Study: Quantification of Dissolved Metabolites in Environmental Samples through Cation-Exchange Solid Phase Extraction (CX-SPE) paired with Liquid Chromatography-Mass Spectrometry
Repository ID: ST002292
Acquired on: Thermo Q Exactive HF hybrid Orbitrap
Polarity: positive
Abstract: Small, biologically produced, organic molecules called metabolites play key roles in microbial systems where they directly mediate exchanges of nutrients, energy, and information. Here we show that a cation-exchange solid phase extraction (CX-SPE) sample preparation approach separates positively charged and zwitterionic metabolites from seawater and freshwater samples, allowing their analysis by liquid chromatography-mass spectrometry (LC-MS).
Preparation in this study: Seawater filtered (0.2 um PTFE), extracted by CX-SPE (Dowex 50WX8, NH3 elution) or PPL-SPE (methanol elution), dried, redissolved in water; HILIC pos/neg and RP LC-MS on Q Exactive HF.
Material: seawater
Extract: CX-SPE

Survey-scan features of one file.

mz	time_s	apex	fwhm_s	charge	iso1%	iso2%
131.163	590	1.9e4	18	-	-	-
136.076	590	1.7e4	11	-	-	-
470.207	590	1.5e4	7	-	-	-
164.007	591	9.2e4	723	-	-	-
370.963	591	3.5e4	64	-	-	-
154.050	591	2.1e4	12	-	-	-
216.067	591	2.1e4	48	-	-	-
174.113	591	1.6e4	10	-	-	-
151.098	592	1.1e5	4	-	-	-
117.066	592	1.0e5	4	-	-	-
89.072	592	1.0e5	9	-	-	-
131.082	592	1.0e5	4	-	-	-
169.109	592	9.9e4	6	-	-	-
138.103	592	9.8e4	4	-	-	-
139.098	592	9.7e4	5	-	-	-
150.103	592	9.4e4	4	-	-	-
163.098	592	9.3e4	4	-	-	-
153.114	592	9.3e4	5	-	-	-
142.098	592	9.3e4	4	-	-	-
145.097	592	8.9e4	4	-	-	-
123.067	592	8.9e4	4	-	-	-
168.113	592	8.9e4	4	-	-	-
144.113	592	8.8e4	6	-	-	-
155.093	592	8.5e4	7	-	-	-
100.087	592	8.3e4	4	-	-	-
140.118	592	8.1e4	4	-	-	-
99.067	592	8.0e4	5	-	-	-
116.082	592	7.8e4	8	-	-	-
114.067	592	7.8e4	4	-	-	-
149.082	592	7.6e4	4	-	-	-
117.103	592	6.7e4	4	-	-	-
156.113	592	6.5e4	6	-	-	-
128.118	592	6.4e4	8	-	-	-
152.118	592	6.3e4	3	-	-	-
164.093	592	6.0e4	8	-	-	-
175.098	592	5.8e4	5	-	-	-
167.093	592	5.8e4	6	-	-	-
179.093	592	5.7e4	5	-	-	-
184.108	592	4.3e4	4	-	-	-
170.129	592	4.0e4	6	-	-	-
204.124	592	3.7e4	8	-	-	-
170.093	592	3.7e4	12	-	-	-
124.040	592	3.2e4	39	-	-	-
216.124	592	2.8e4	13	-	-	-
420.121	592	2.8e4	35	-	-	-
153.102	592	2.5e4	33	-	-	-
84.081	592	2.5e4	50	-	-	-
255.134	592	2.3e4	8	-	-	-
169.097	592	2.3e4	24	-	-	-
316.188	592	2.3e4	31	-	-	-
155.082	592	2.2e4	26	-	-	-
251.223	592	2.2e4	17	-	-	-
131.126	592	1.8e4	26	-	-	-
156.991	592	1.7e4	6	-	-	-
506.040	592	1.8e4	8	-	-	-
467.147	593	6.5e4	82	-	-	-
284.161	594	2.5e4	55	-	-	-
97.065	594	1.8e4	43	-	-	-
215.088	594	1.6e4	5	-	-	-
67.030	594	1.5e4	17	-	-	-
106.053	595	4.3e4	12	-	-	-
93.034	595	2.1e4	13	-	-	-
111.017	595	2.1e4	8	-	-	-
456.156	596	2.3e4	8	-	-	-
234.918	596	1.9e4	39	-	-	-
182.081	596	1.8e4	18	-	-	-
369.599	596	1.5e4	12	-	-	-
136.022	597	5.8e4	31	-	-	-
358.162	597	2.4e4	43	-	-	-
151.062	597	2.0e4	10	-	-	-
428.276	597	2.0e4	27	-	-	-
195.113	597	1.8e4	11	-	-	-
61.042	597	1.7e4	16	-	-	-
250.178	597	1.7e4	14	-	-	-
166.086	597	1.7e4	8	-	-	-
193.002	597	1.4e4	8	-	-	-
187.144	598	4.5e4	35	-	-	-
152.071	598	1.7e4	12	-	-	-
261.121	598	1.7e4	25	-	-	-
227.139	600	1.8e4	9	-	-	-
179.065	601	2.8e4	33	-	-	-
515.987	601	2.0e4	15	-	-	-
91.042	601	1.9e4	29	-	-	-
226.108	601	1.5e4	9	-	-	-
136.047	602	9.9e4	11	-	-	-
63.027	602	5.6e4	10	-	-	-
277.199	602	2.9e4	61	-	-	-
133.063	602	2.7e4	13	-	-	-
336.180	602	2.2e4	10	-	-	-
227.175	602	2.1e4	17	-	-	-
154.086	602	2.0e4	6	-	-	-
350.612	602	1.6e4	5	-	-	-
431.014	603	9.1e4	191	-	-	-
539.227	603	7.3e4	76	-	-	-
369.102	603	2.8e4	10	-	-	-
162.076	603	2.7e4	14	-	-	-
160.133	603	2.4e4	11	-	-	-
140.034	603	2.2e4	45	-	-	-
275.278	603	2.1e4	45	-	-	-
615.262	603	1.9e4	14	-	-	-
